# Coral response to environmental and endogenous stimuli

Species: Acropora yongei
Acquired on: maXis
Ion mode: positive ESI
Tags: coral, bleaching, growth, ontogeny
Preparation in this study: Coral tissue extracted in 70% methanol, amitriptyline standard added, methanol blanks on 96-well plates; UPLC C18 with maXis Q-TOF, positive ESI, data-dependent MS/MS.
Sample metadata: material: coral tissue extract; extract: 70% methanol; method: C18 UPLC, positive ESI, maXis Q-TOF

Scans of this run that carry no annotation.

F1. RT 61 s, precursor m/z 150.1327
(90.9740 107), (91.0543 148), (92.0535 96), (94.0617 122), (104.0476 96),
(116.9375 100), (120.0786 253), (132.0799 96), (134.0956 1000), (134.8343 70),
(134.9360 41), (135.1025 834), (136.1057 367), (148.1092 151)

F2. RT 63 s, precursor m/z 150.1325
(91.0518 47), (93.0663 65), (94.0654 42), (106.0669 55), (107.0729 68),
(110.0096 67), (116.9295 58), (119.0730 42), (120.0801 248), (122.0920 65),
(134.0959 242), (135.1038 1000), (136.1042 55), (148.1077 65)

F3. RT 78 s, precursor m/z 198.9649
(106.9975 120), (116.9328 133), (120.9393 88), (122.9462 255), (130.9773 144),
(131.9723 101), (132.8953 45), (132.9687 152), (138.8500 120), (138.9483 1000),
(139.9523 157), (140.0014 74), (140.9589 359), (141.9466 250), (141.9746 109),
(150.9551 146), (152.9590 152), (154.0715 176), (156.9623 814), (157.9619 125),
(158.9702 431), (160.1026 80), (166.9739 192), (168.9599 90), (170.9577 120),
(174.9720 630), (176.9777 502), (177.9893 114), (188.9160 114), (192.9805 117),
(194.9845 93)

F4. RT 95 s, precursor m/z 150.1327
(91.0519 63), (106.0620 67), (107.0707 78), (115.0581 83), (116.9256 86),
(119.0689 48), (120.0809 116), (122.1001 50), (134.0152 69), (134.0950 594),
(134.9419 112), (135.1021 1000), (136.1081 147), (137.1132 51)

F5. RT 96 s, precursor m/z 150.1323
(107.0727 168), (108.0812 185), (115.0532 91), (116.9321 160), (117.9337 131),
(118.0764 154), (119.0715 222), (120.0797 661), (122.0122 91), (134.0955 646),
(135.1045 1000), (136.1088 313), (138.9464 114)

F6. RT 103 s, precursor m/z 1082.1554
(118.0742 82), (129.0464 88), (143.0701 121), (144.0813 1000), (145.0843 140),
(146.0842 62), (161.1062 759), (162.1092 212), (864.5462 66), (891.8577 62),
(921.9791 46), (978.6804 55), (1040.9417 69)

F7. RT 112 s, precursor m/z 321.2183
(116.0735 47), (117.0662 57), (125.0155 65), (127.0554 42), (134.9357 77),
(143.0723 59), (144.0809 1000), (145.0844 151), (161.1044 144), (162.1082 63),
(184.9162 50), (192.9003 69), (196.9178 42), (216.9375 41), (229.0287 47),
(253.0411 47), (263.0986 57), (284.9259 47), (291.8915 57), (299.8917 64),
(299.9262 61)

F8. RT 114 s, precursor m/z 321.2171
(100.0429 47), (114.0987 73), (117.0641 52), (118.9190 57), (121.0641 56),
(128.0467 59), (128.0624 61), (143.0771 108), (144.0142 67), (144.0803 1000),
(145.0860 84), (145.1101 68), (161.1011 112), (162.1083 65), (189.9459 53),
(190.9209 55), (190.9566 74), (194.9096 53), (199.8556 76), (204.9150 45),
(212.9636 52), (221.8634 54), (248.8797 59), (263.9064 47), (276.9075 64),
(277.8920 62), (290.8997 63), (292.8956 54)

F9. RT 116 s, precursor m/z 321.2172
(115.0528 120), (117.9290 96), (119.0772 89), (121.0595 79), (144.0793 1000),
(145.0887 126), (145.9189 116), (156.0638 55), (161.1121 140), (162.1081 106),
(163.0343 100), (168.0297 77), (173.9289 106), (205.0172 100), (213.9140 100),
(214.8815 118), (229.9691 98), (230.0778 122), (249.9416 91), (251.0345 100),
(260.8918 75), (264.9124 83), (268.8528 63), (300.8365 102), (307.8775 156)

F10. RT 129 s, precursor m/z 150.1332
(91.0518 95), (108.0149 91), (116.9296 71), (120.0803 234), (124.0118 77),
(134.0948 595), (134.9416 83), (135.1035 1000), (135.1292 79), (136.1036 71),
(137.1061 65)

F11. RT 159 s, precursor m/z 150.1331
(94.0637 81), (103.0532 76), (107.0738 68), (108.0813 87), (116.9297 44),
(118.0807 81), (119.0754 84), (120.0819 174), (121.0818 50), (122.1066 76),
(134.0975 244), (134.9406 164), (135.1032 1000), (136.1073 246)

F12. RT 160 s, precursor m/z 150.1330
(56.0145 69), (92.9475 84), (104.0099 68), (105.0529 70), (106.0712 66),
(108.0770 82), (110.9553 85), (118.0664 159), (120.0800 238), (121.0850 86),
(122.0187 58), (124.9690 81), (131.0710 47), (134.0959 428), (134.9414 78),
(135.1036 1000), (135.1386 90), (135.8476 46), (136.1083 70)

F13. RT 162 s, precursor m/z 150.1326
(92.0479 96), (93.0684 76), (106.0628 190), (108.0751 82), (116.9266 64),
(120.0809 133), (121.0852 106), (122.1023 110), (134.0945 594), (134.9407 90),
(135.1034 1000), (135.1354 81), (136.1057 188), (136.9036 54), (137.1063 60),
(148.1136 97)

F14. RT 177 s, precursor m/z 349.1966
(91.0517 635), (110.0680 648), (123.1135 743), (128.0691 784), (129.1049 648),
(130.0496 770), (136.0384 676), (140.0461 608), (143.0294 703), (152.1359 716),
(155.1107 676), (157.1024 594), (159.0918 689), (169.1085 838), (172.0444 662),
(182.1043 824), (187.1420 716), (189.0307 784), (189.9238 797), (199.0432 770),
(206.0530 635), (207.0054 676), (209.9739 648), (212.8182 730), (225.0852 1000),
(231.1327 730), (255.0934 797), (263.9547 662), (266.0800 703), (267.1100 973),
(271.0700 689), (293.1372 811), (301.0956 622), (304.0659 676), (307.3820 703),
(317.1266 662)

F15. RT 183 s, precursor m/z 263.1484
(107.0448 139), (116.0710 176), (117.0726 48), (118.0610 162), (119.9912 116),
(120.0782 1000), (120.1439 88), (121.0859 378), (141.1009 148), (152.9519 148),
(154.0912 136), (158.0793 165), (161.9613 170), (162.9302 77), (178.9091 102),
(179.0023 82), (186.0953 128), (187.0304 105), (188.1343 131), (197.0491 182),
(198.9337 122), (200.9176 108), (206.9368 179), (218.9323 131), (219.9524 153),
(220.9393 151), (223.0505 159), (231.1569 45), (237.2787 54), (238.9555 102),
(246.9367 114), (260.8920 193)

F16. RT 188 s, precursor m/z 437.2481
(97.0674 828), (110.0723 712), (112.0859 655), (120.0816 666), (125.1068 747),
(129.1015 1000), (130.0489 632), (158.9689 598), (182.0776 735), (212.1019 598),
(213.1250 609), (215.1357 689), (217.1253 666), (224.1786 621), (226.0867 689),
(244.1209 609), (263.1214 816), (263.9096 666), (263.9614 632), (284.0936 655),
(291.1679 793), (294.0377 689), (296.1676 644), (308.1295 644), (318.1626 609),
(319.1040 874), (323.1017 735), (325.3414 689), (329.3850 644), (351.1407 644),
(352.2155 920), (368.8755 747), (369.1278 666), (381.3520 644), (414.1211 689),
(427.1659 655)

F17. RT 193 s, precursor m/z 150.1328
(94.0689 53), (106.0649 48), (108.0734 50), (117.0682 51), (118.0568 42),
(120.0802 135), (121.0803 57), (122.0999 115), (132.0844 49), (133.0858 41),
(134.0955 529), (135.1025 1000), (136.1069 98), (148.1054 44), (150.1292 135)

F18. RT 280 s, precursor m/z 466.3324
(133.1010 122), (145.1021 114), (157.1029 180), (158.0816 320), (159.1164 205),
(173.1334 125), (175.1488 126), (185.1335 141), (197.1351 127), (199.1484 383),
(209.1322 364), (210.1368 214), (211.1485 171), (213.1623 341), (223.0995 135),
(225.1645 286), (227.1418 319), (227.1804 219), (229.1553 231), (237.1647 127),
(241.1931 155), (243.1753 193), (253.2032 116), (263.1800 121), (265.1985 149),
(281.1851 114), (293.2218 114), (295.2074 173), (309.2570 164), (319.2423 561),
(320.2446 209), (337.2531 867), (338.2551 299), (339.2622 133), (412.2847 1000),
(413.2855 550)

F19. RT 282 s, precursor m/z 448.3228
(131.0837 561), (147.1192 220), (157.1087 243), (158.0801 189), (158.9643 189),
(160.1181 250), (161.1303 193), (181.1045 203), (185.1321 230), (191.0285 226),
(198.1079 203), (209.1303 311), (214.0575 203), (215.1800 203), (225.1682 199),
(226.1711 203), (227.1434 267), (235.0652 220), (235.1384 189), (237.1644 253),
(241.1957 270), (245.1082 199), (246.1624 216), (259.1758 243), (259.2014 196),
(293.1313 193), (295.2054 206), (319.2078 209), (319.2392 331), (337.2552 1000),
(338.2661 257), (350.2395 206), (365.2427 257), (373.1467 196), (391.1977 223),
(412.2838 301)

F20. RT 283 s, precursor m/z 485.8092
(115.0469 697), (173.1144 495), (181.0782 444), (183.0650 717), (197.0777 525),
(213.1676 758), (228.1148 535), (235.1434 545), (241.0035 475), (251.1208 535),
(253.1432 667), (255.1198 545), (273.0735 596), (293.1724 455), (301.0518 545),
(319.1404 505), (347.1552 455), (358.1990 455), (378.1342 505), (383.1624 596),
(385.9958 899), (387.9219 515), (395.1282 515), (407.2138 556), (412.2834 1000),
(413.2842 909), (415.2043 485), (415.2408 465), (430.2823 646), (433.3094 556),
(433.7072 616), (457.1978 475), (459.3023 626), (465.2715 515), (483.2133 495),
(484.2755 495)

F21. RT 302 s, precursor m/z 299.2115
(95.0856 302), (105.0690 380), (106.0732 217), (109.1057 197), (115.0516 349),
(117.0718 542), (119.0869 234), (121.1080 200), (128.0601 251), (129.0694 1000),
(130.0742 281), (131.0833 624), (141.0698 397), (142.0747 434), (143.0838 756),
(147.1151 217), (154.0741 271), (155.0576 203), (155.0842 332), (156.0903 285),
(157.1009 837), (159.1182 336), (163.1160 197), (169.1016 515), (171.1180 329),
(172.1160 217), (176.1464 217), (183.1168 424), (184.1172 237), (185.1324 203),
(196.1593 217), (216.1383 207), (219.1212 227), (239.1336 224), (243.1427 200),
(289.0090 200)

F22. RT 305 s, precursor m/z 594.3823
(104.1066 1000), (105.1069 335), (119.0841 312), (132.0091 278), (132.1028 568),
(158.9690 278), (170.1029 335), (170.1263 278), (175.1095 318), (203.1527 432),
(235.1321 278), (241.1607 295), (265.1121 369), (271.1591 392), (277.1066 307),
(277.2192 307), (281.1864 273), (291.0461 341), (291.1581 347), (304.9138 352),
(327.1931 324), (337.1895 284), (346.1949 278), (351.2231 278), (386.2103 329),
(388.0585 324), (411.2875 273), (413.0693 347), (424.3904 364), (469.8150 386),
(473.8439 284), (495.4243 398), (509.1931 318), (533.2496 335), (576.3458 347),
(592.3541 341)

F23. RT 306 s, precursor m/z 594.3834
(109.1016 532), (111.0414 542), (132.1006 532), (139.0145 649), (173.1247 574),
(179.0693 670), (204.0644 606), (209.0124 542), (251.1314 596), (277.2144 564),
(278.2078 542), (279.0815 553), (283.1122 606), (287.1380 638), (291.1617 596),
(293.1278 585), (305.2094 532), (307.2224 553), (319.1757 596), (323.2096 787),
(351.1749 596), (353.2178 670), (378.1493 585), (382.1499 574), (388.1960 596),
(402.3845 702), (410.3721 1000), (419.1346 553), (430.8601 553), (444.8477 564),
(483.2479 521), (502.3724 532), (563.0255 521), (577.3770 585), (592.3159 617),
(592.5339 532)

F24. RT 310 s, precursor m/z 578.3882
(104.1099 113), (107.9672 116), (129.0507 125), (132.1017 135), (136.1104 111),
(166.0493 125), (173.1007 123), (179.1088 145), (203.1041 116), (216.0824 135),
(234.1256 135), (239.0417 125), (249.0459 125), (269.0946 161), (275.1615 118),
(277.1590 152), (281.1291 120), (313.0816 120), (350.2980 118), (351.1814 113),
(353.0598 116), (373.1840 137), (374.3767 152), (381.8882 157), (451.2707 123),
(466.2748 130), (467.2466 135), (470.1419 152), (488.8582 125), (515.1462 125),
(517.1356 133), (560.3589 1000), (561.2113 120), (561.3623 446), (562.3612 181),
(576.2331 125)

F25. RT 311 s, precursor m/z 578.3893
(104.1082 367), (132.1033 599), (136.0757 170), (139.0706 161), (175.1072 151),
(178.1037 154), (209.0841 164), (219.1385 151), (235.1259 148), (237.1443 182),
(249.1531 179), (251.1266 170), (263.1313 170), (281.1229 157), (293.1377 151),
(307.0721 161), (325.2411 179), (341.1180 182), (342.1335 198), (349.1850 157),
(357.9723 173), (377.1898 213), (405.1914 290), (414.1822 173), (416.2057 222),
(429.8893 182), (436.2092 173), (440.8101 213), (440.8811 185), (444.8472 204),
(448.1231 207), (497.3440 167), (500.2731 167), (560.3552 1000), (561.3694 253),
(575.2646 293)

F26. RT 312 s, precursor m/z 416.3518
(85.0339 184), (95.0855 247), (97.0616 194), (109.0973 174), (111.1178 201),
(122.1066 191), (125.1514 278), (135.1153 341), (138.1334 187), (143.1034 204),
(144.0998 1000), (157.0478 318), (162.1084 191), (167.1399 197), (169.1645 207),
(184.0137 217), (185.1520 227), (193.0194 174), (195.1765 187), (207.0115 217),
(215.1213 197), (219.2138 184), (222.1838 187), (234.9306 174), (242.1506 204),
(255.1542 455), (265.8922 191), (268.1588 177), (269.1771 207), (331.1430 184),
(335.9151 194), (339.2527 364), (340.2565 378), (400.1783 308), (400.3426 181),
(401.2311 181)

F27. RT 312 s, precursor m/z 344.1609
(93.0711 198), (97.0251 301), (98.9750 264), (101.0227 201), (107.0848 187),
(112.9887 179), (117.0689 177), (131.0016 504), (135.1155 467), (139.0025 179),
(143.0010 288), (147.0292 380), (149.0144 211), (156.0346 1000), (158.9952 232),
(170.9995 346), (171.0281 201), (182.0315 509), (182.0938 288), (191.0191 187),
(191.0400 290), (219.0475 193), (228.0540 731), (233.0304 282), (251.0572 243),
(251.2117 198), (254.1094 206), (261.0257 243), (263.1238 842), (264.1300 187),
(265.1149 185), (266.1129 179), (279.0264 253), (293.0537 412), (307.1496 346),
(321.0518 179)

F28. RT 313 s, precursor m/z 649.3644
(91.0535 85), (95.0844 130), (99.0828 84), (100.0350 85), (119.0835 205),
(121.0973 97), (125.0957 85), (127.0387 100), (131.0861 120), (133.0991 117),
(135.1154 237), (137.1304 140), (145.0474 132), (147.1167 231), (149.1328 367),
(153.1245 90), (159.1176 106), (163.0618 126), (171.1219 82), (173.1337 110),
(189.1637 122), (205.1922 176), (215.1794 607), (216.1787 136), (233.1899 1000),
(234.1934 413), (249.0839 85), (249.1876 82), (251.2031 162), (255.1669 89),
(289.0853 85), (307.2292 165), (325.2400 398), (344.1501 84), (469.2792 82),
(647.3218 281)

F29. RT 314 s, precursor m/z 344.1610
(97.0243 177), (98.9728 299), (125.1290 169), (127.0734 161), (130.0452 166),
(140.0203 190), (140.9828 169), (145.0981 164), (147.0285 192), (156.0350 1000),
(157.0709 174), (157.1100 171), (161.0256 166), (171.0488 161), (177.0030 252),
(179.0386 218), (182.0292 252), (182.0910 299), (185.0381 309), (191.0201 197),
(192.0439 166), (201.9486 169), (219.0149 234), (219.0492 169), (227.0243 164),
(237.0613 358), (263.1206 966), (269.9115 192), (293.0538 197), (301.9286 223),
(305.0698 221), (307.1566 410), (307.2177 182), (311.0562 275), (327.1710 164),
(335.0655 187)

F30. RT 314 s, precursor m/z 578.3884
(104.1056 712), (105.1119 179), (129.1050 171), (132.0968 269), (133.1087 173),
(139.0071 155), (177.0824 152), (178.1062 141), (184.0795 168), (231.0875 149),
(235.1470 155), (263.1891 141), (265.1201 171), (267.1135 160), (280.2091 160),
(306.1762 165), (316.9248 139), (319.2248 160), (327.1602 163), (335.1772 139),
(337.1927 152), (360.8015 144), (362.1183 152), (374.3962 144), (398.1671 139),
(398.9856 139), (406.1971 136), (428.2812 139), (429.3114 144), (449.3958 165),
(469.4046 144), (476.1247 160), (519.2853 176), (558.7682 141), (560.3558 1000),
(561.3569 400)

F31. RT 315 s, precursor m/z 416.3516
(93.0664 277), (97.0322 272), (123.0452 252), (123.0761 248), (125.1403 252),
(135.1140 267), (136.1175 272), (139.1084 282), (144.0995 1000), (145.1019 252),
(157.0490 262), (163.1541 282), (166.0521 272), (180.1466 306), (188.9243 262),
(193.1217 316), (195.1709 320), (203.1412 257), (212.1252 248), (219.2125 413),
(227.1264 311), (229.0711 262), (237.2169 495), (249.1216 267), (255.8636 286),
(269.1700 267), (285.0506 286), (285.0909 296), (297.2133 277), (304.3648 272),
(332.1070 252), (338.8970 252), (339.2511 704), (342.7190 252), (355.1725 267),
(357.1706 282)

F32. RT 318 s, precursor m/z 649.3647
(91.0520 189), (119.0820 115), (121.0993 207), (123.1161 543), (124.1251 129),
(126.0996 157), (135.0809 233), (135.1165 262), (136.1224 189), (137.1001 133),
(137.1303 201), (145.0496 201), (145.1049 149), (147.1151 316), (149.1285 302),
(151.1084 143), (159.1164 163), (161.1363 243), (163.0591 318), (173.1349 260),
(187.1474 147), (192.1801 119), (201.1383 117), (205.1614 147), (205.1955 310),
(206.1966 231), (215.1785 889), (216.1854 318), (233.1915 1000), (234.1950 306),
(290.9716 123), (325.2357 362), (326.2432 245), (337.0839 113), (389.2399 127),
(647.3260 439)

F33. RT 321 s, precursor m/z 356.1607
(95.0470 130), (95.0830 216), (107.0885 130), (109.0257 180), (112.9878 136),
(118.0269 142), (140.0208 132), (147.0293 215), (149.0128 274), (155.0916 155),
(156.0353 1000), (158.9948 159), (159.1176 149), (170.9996 176), (186.1342 140),
(195.1033 128), (200.0395 125), (201.0073 236), (202.0485 130), (209.0789 126),
(217.0411 142), (219.0530 155), (228.0574 448), (230.9262 147), (237.0631 249),
(258.9232 132), (261.0292 169), (275.1195 649), (285.2464 136), (293.0546 433),
(298.0589 144), (304.1298 138), (311.0681 169), (313.1492 291), (314.1519 132),
(331.1642 163)

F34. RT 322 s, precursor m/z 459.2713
(97.0639 1000), (103.0555 747), (156.0696 761), (161.0591 831), (163.1126 888),
(191.1472 662), (194.0000 916), (199.1424 648), (203.0596 634), (237.1266 690),
(239.0982 704), (243.0813 803), (245.1242 747), (259.9169 676), (311.3460 916),
(324.9658 690), (329.1491 761), (333.0590 859), (352.8745 859), (355.8378 789),
(356.8710 662), (357.1756 902), (359.3906 845), (378.1772 648), (381.1825 775),
(395.1840 845), (401.1925 718), (412.8884 817), (415.1764 634), (418.1954 845),
(418.2355 986), (421.2200 634), (421.3099 690), (441.1750 789), (444.2294 789),
(457.2424 845)

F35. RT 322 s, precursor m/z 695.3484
(123.0786 794), (127.0379 794), (129.0986 706), (158.9669 926), (183.1216 662),
(194.0913 794), (204.0589 706), (209.1277 662), (221.1058 735), (230.1483 765),
(254.0846 765), (265.0626 750), (270.1086 750), (289.0942 882), (311.1385 647),
(313.1744 720), (315.1886 647), (320.2044 662), (326.8985 662), (331.2017 647),
(345.0634 676), (345.1262 735), (346.9217 706), (351.1230 676), (351.2312 691),
(363.1199 941), (365.1516 838), (368.0323 750), (387.2246 882), (421.1829 720),
(439.0244 955), (442.7226 691), (489.8154 735), (521.3732 691), (565.7683 794),
(678.9696 1000)

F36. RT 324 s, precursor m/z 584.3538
(104.1076 164), (105.0671 211), (125.0601 170), (143.1057 141), (179.1036 135),
(181.0853 135), (184.0697 1000), (189.1239 194), (199.1023 138), (218.0764 202),
(220.0352 164), (237.0950 173), (249.1466 141), (251.1264 161), (258.1094 147),
(263.1569 176), (267.1146 217), (281.1060 141), (317.1729 185), (327.2646 220),
(334.1518 182), (351.2115 132), (365.1734 147), (373.0574 141), (373.1727 147),
(377.1740 132), (387.4702 150), (397.2186 144), (398.9181 129), (423.0871 176),
(463.2376 167), (481.2365 150), (498.5604 240), (548.3547 164), (549.1426 158),
(566.3276 167)

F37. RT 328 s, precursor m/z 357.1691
(98.9816 189), (105.0686 164), (105.0858 171), (123.0367 164), (131.0009 266),
(139.0311 159), (147.0333 340), (156.0362 950), (161.0715 271), (163.1266 176),
(167.1134 169), (171.1015 174), (174.0217 221), (179.0350 181), (183.0462 223),
(191.0369 166), (193.0227 176), (193.1554 161), (194.0964 174), (195.1032 260),
(198.0457 179), (201.0129 164), (205.1037 169), (219.0495 407), (228.0554 1000),
(232.0635 203), (267.0559 198), (275.1208 290), (276.1272 891), (277.1405 166),
(278.1200 181), (293.0543 769), (311.0687 399), (315.1675 241), (316.1654 293),
(348.1647 174)

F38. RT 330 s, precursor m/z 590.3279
(104.1068 298), (123.0409 162), (129.0690 162), (132.1009 1000), (133.0975 197),
(134.0151 162), (153.0852 172), (175.1431 178), (176.0872 181), (184.0722 459),
(212.1283 191), (252.0990 184), (271.2017 165), (306.1452 314), (315.1598 240),
(320.2003 236), (323.2058 172), (333.1525 181), (333.2397 333), (341.1442 188),
(346.1868 252), (348.1602 227), (372.2127 201), (376.1653 165), (377.1938 181),
(387.2211 168), (393.2665 201), (400.6535 265), (404.2267 175), (405.2999 388),
(437.0951 281), (477.2377 201), (486.2658 168), (493.2738 214), (503.2761 194),
(504.2831 181)

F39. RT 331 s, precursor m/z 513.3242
(91.0567 173), (99.0797 136), (105.0689 268), (107.0854 177), (117.0686 203),
(119.0855 337), (121.0997 356), (131.0863 142), (133.1003 477), (135.0826 204),
(135.1192 208), (143.0847 200), (145.1005 176), (147.1158 658), (149.1304 444),
(151.1086 147), (159.1171 406), (161.1319 663), (163.1098 186), (171.1147 663),
(173.1304 286), (174.1380 190), (175.1106 147), (175.1473 509), (177.1258 204),
(184.0727 787), (185.1317 448), (189.1624 178), (199.1480 590), (217.1611 171),
(231.2110 338), (241.1931 667), (242.1983 214), (259.2049 1000), (260.2140 237),
(351.2534 250)

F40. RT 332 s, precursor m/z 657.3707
(105.0693 354), (109.0352 228), (109.1007 263), (119.0892 335), (127.0426 313),
(131.0861 231), (133.0992 282), (135.1136 443), (145.0473 310), (145.0985 218),
(147.1168 209), (157.1029 329), (161.1311 326), (163.1134 231), (171.0655 225),
(173.1293 209), (175.1473 468), (184.0662 206), (215.1000 206), (229.1907 269),
(231.0669 225), (241.1941 446), (277.1798 231), (278.2676 225), (285.7403 244),
(321.1807 231), (326.6968 215), (333.2424 1000), (334.2456 332), (335.2230 206),
(345.1593 240), (346.1546 266), (350.2842 215), (357.1901 244), (427.2738 212),
(655.3838 396)
